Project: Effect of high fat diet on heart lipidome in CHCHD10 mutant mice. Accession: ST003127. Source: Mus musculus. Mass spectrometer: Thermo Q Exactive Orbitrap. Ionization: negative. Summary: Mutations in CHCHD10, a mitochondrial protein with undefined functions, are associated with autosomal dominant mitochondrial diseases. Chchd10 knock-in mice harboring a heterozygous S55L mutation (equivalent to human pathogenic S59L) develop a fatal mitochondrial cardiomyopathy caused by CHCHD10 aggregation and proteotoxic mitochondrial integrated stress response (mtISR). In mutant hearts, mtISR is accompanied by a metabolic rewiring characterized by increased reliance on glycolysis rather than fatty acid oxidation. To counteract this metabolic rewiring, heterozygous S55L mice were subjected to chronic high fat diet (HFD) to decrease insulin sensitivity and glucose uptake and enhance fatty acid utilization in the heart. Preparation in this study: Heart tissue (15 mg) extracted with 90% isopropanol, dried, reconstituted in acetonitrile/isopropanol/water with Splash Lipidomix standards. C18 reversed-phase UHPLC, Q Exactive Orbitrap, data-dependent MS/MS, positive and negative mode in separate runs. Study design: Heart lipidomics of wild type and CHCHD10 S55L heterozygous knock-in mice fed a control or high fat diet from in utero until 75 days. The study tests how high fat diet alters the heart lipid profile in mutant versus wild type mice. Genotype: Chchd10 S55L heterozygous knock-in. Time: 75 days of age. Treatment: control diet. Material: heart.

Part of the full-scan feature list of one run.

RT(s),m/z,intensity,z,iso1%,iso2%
721,536.388,4.4e4,1,45,-
722,819.520,6.7e4,1,59,19
724,560.436,4.5e4,1,36,-
726,880.515,9.8e4,-,-,-
731,905.521,1.1e5,1,50,19
735,837.491,3.4e5,1,50,14
735,854.479,1.4e5,-,-,-
735,905.479,1.4e5,1,50,13
735,827.463,6.7e4,1,53,35
735,973.466,5.1e4,1,45,-
735,922.469,4.5e4,1,50,-
736,899.461,4.6e4,1,56,-
737,616.462,1.3e5,1,44,11
742,1532.835,5.4e4,1,92,47
743,846.588,5.6e4,1,50,16
744,843.520,1.8e5,1,55,18
746,574.452,3.6e5,1,39,7
747,650.950,4.2e4,1,57,38
749,852.481,2.3e5,1,48,-
749,920.469,1.0e5,1,49,-
749,626.512,8.8e4,1,38,10
749,937.458,5.4e4,1,42,-
749,988.456,4.4e4,1,65,-
750,915.480,7.9e4,1,66,14
754,869.535,1.5e5,1,54,19
761,881.520,4.6e5,1,50,16
761,949.509,6.0e4,1,44,15
761,402.164,4.3e4,1,29,30
763,618.478,5.3e5,1,37,9
763,686.466,4.4e4,1,39,-
764,283.265,5.4e4,1,23,-
765,242.944,4.4e4,-,-,-
768,574.452,4.7e5,1,37,7
768,793.504,7.7e4,1,55,-
769,1370.781,3.3e5,1,74,34
769,855.505,1.9e5,1,67,-
769,846.588,4.8e4,1,50,-
770,795.519,1.7e5,1,51,16
770,872.546,1.3e5,1,54,-
775,806.499,2.8e5,1,53,17
